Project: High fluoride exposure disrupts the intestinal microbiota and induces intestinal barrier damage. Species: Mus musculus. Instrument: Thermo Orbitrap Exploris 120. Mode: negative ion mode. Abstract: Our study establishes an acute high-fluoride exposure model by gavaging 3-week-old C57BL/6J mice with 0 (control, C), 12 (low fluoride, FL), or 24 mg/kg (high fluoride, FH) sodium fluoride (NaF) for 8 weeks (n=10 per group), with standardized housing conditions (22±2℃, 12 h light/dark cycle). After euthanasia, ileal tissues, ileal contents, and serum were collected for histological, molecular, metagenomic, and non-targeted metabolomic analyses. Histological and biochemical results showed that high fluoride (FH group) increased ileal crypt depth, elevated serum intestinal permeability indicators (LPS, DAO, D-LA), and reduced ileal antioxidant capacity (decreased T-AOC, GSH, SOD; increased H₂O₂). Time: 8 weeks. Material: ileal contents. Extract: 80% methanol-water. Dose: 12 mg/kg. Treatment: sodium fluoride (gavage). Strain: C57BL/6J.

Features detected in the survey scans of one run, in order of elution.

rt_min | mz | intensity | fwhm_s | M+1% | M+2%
4.46 | 563.3215 | 4.8e5 | 3 | - | -
4.46 | 402.1945 | 3.4e5 | 3 | - | -
4.46 | 242.1756 | 2.6e6 | 2 | 14 | -
4.46 | 661.3578 | 1.5e6 | 4 | 37 | -
4.46 | 341.0722 | 1.2e6 | 5 | 14 | -
4.46 | 514.2429 | 6.3e5 | 3 | - | -
4.46 | 490.2468 | 1.3e6 | 3 | 26 | -
4.46 | 569.3319 | 1.0e6 | 2 | - | -
4.46 | 557.3345 | 8.9e5 | 5 | - | -
4.46 | 416.2104 | 5.3e5 | 3 | 34 | -
4.47 | 556.2942 | 1.3e6 | 5 | 34 | -
4.47 | 628.8069 | 1.2e6 | 3 | 69 | -
4.47 | 73.7088 | 4.4e5 | 2 | - | -
4.47 | 439.1784 | 3.8e5 | 6 | - | -
4.47 | 373.2585 | 1.6e6 | 2 | 28 | -
4.47 | 551.2833 | 1.1e6 | 3 | - | -
4.47 | 568.3270 | 5.5e5 | 3 | - | -
4.48 | 417.2485 | 1.1e6 | 2 | 32 | -
4.48 | 612.2602 | 6.7e5 | 4 | - | -
4.48 | 252.0728 | 6.1e5 | 4 | - | -
4.48 | 763.2986 | 5.5e5 | 2 | 52 | -
4.48 | 451.2689 | 5.2e5 | 4 | - | -
4.48 | 417.1577 | 4.8e5 | 4 | - | -
4.48 | 517.1734 | 3.7e5 | 2 | - | -
4.49 | 442.2798 | 9.6e5 | 4 | 31 | -
4.49 | 462.2850 | 8.1e5 | 3 | 40 | -
4.49 | 633.3261 | 5.5e5 | 3 | - | -
4.49 | 330.1372 | 3.4e5 | 3 | - | -
4.49 | 392.2277 | 2.1e6 | 3 | 28 | 7
4.49 | 129.0191 | 5.5e5 | 77 | - | -
4.49 | 503.3207 | 4.4e5 | 3 | - | -
4.50 | 507.2721 | 1.9e6 | 27 | - | -
4.50 | 659.4725 | 9.1e5 | 2 | 34 | -
4.50 | 373.1679 | 8.8e5 | 8 | 35 | -
4.50 | 447.1684 | 7.4e5 | 3 | 33 | -
4.50 | 457.2616 | 6.7e5 | 5 | 35 | -
4.50 | 397.2196 | 6.2e5 | 3 | - | -
4.50 | 619.3050 | 5.8e5 | 4 | - | -
4.50 | 826.5118 | 4.8e5 | 3 | 52 | -
4.50 | 828.5273 | 4.3e5 | 2 | 51 | -
4.50 | 252.0988 | 4.1e5 | 5 | - | -
4.50 | 538.2833 | 3.8e5 | 6 | - | -
4.50 | 429.1575 | 2.0e6 | 3 | 29 | -
4.50 | 492.0710 | 6.1e5 | 3 | - | -
4.50 | 490.0737 | 5.9e5 | 3 | - | -
4.50 | 431.2280 | 4.5e5 | 4 | - | -
4.50 | 307.1179 | 4.0e5 | 2 | - | -
4.51 | 199.8045 | 2.2e6 | 12 | - | -
4.51 | 301.2013 | 2.0e6 | 3 | - | -
4.51 | 561.3090 | 8.9e5 | 8 | - | -
4.51 | 544.2628 | 7.2e5 | 7 | - | -
4.51 | 567.2445 | 6.1e5 | 6 | 59 | -
4.51 | 590.2476 | 4.8e5 | 4 | - | -
4.51 | 481.3160 | 1.3e6 | 3 | 25 | -
4.52 | 423.2737 | 2.1e6 | 3 | 25 | -
4.52 | 408.2828 | 4.8e5 | 4 | - | -
4.52 | 570.3093 | 9.5e5 | 7 | - | -
4.52 | 469.2255 | 6.4e5 | 7 | - | -
4.52 | 979.5920 | 4.7e5 | 3 | 73 | -
4.52 | 303.6241 | 4.6e5 | 4 | - | -
4.52 | 963.5940 | 3.9e5 | 2 | 49 | -
4.53 | 564.2262 | 1.6e6 | 2 | 40 | 14
4.53 | 529.7721 | 1.0e6 | 2 | 15 | -
4.53 | 499.2726 | 9.1e5 | 4 | - | -
4.53 | 500.2780 | 8.1e5 | 2 | - | -
4.53 | 961.5812 | 5.4e5 | 2 | 57 | -
4.53 | 420.2422 | 4.2e5 | 4 | - | -
4.53 | 302.2048 | 3.9e5 | 3 | - | -
4.53 | 425.3375 | 3.6e5 | 2 | - | -
4.53 | 627.3729 | 3.6e5 | 5 | - | -
4.53 | 478.3159 | 3.6e5 | 2 | 41 | 96
4.53 | 227.1285 | 3.5e5 | 3 | - | -
4.53 | 526.2831 | 4.8e5 | 5 | 45 | -
4.53 | 528.2697 | 4.7e5 | 7 | - | -
4.53 | 574.3047 | 4.2e5 | 3 | 44 | -
4.53 | 473.2563 | 4.2e5 | 5 | - | -
4.53 | 635.3430 | 4.2e5 | 4 | - | -
4.53 | 496.3108 | 3.4e5 | 3 | - | -
4.53 | 400.2695 | 4.1e5 | 3 | - | -
4.53 | 496.2251 | 3.9e5 | 5 | - | -
4.54 | 407.2792 | 1.6e6 | 3 | - | -
4.54 | 687.3313 | 8.4e5 | 6 | 52 | -
4.54 | 625.3582 | 5.6e5 | 3 | - | -
4.54 | 345.2273 | 4.6e5 | 5 | - | -
4.54 | 621.3630 | 4.6e5 | 2 | 35 | -
4.54 | 655.3688 | 4.2e5 | 6 | - | -
4.54 | 500.7595 | 1.1e6 | 2 | 53 | -
4.54 | 507.2226 | 9.5e5 | 3 | 31 | -
4.54 | 448.3059 | 9.2e5 | 3 | 38 | -
4.54 | 539.3225 | 3.8e5 | 6 | - | -
4.54 | 496.3203 | 3.6e5 | 4 | - | -
4.54 | 325.2010 | 3.6e5 | 8 | - | -
4.55 | 351.2167 | 9.5e5 | 5 | 26 | -
4.55 | 596.1984 | 9.6e5 | 5 | 45 | -
4.55 | 363.2166 | 7.3e5 | 2 | 25 | -
4.55 | 539.2859 | 4.4e5 | 9 | - | -
4.55 | 348.1841 | 3.8e5 | 6 | - | -
4.56 | 775.8720 | 1.7e6 | 2 | 86 | -
4.56 | 75.0086 | 1.6e6 | 81 | - | -
4.56 | 449.2536 | 1.6e6 | 2 | 31 | -
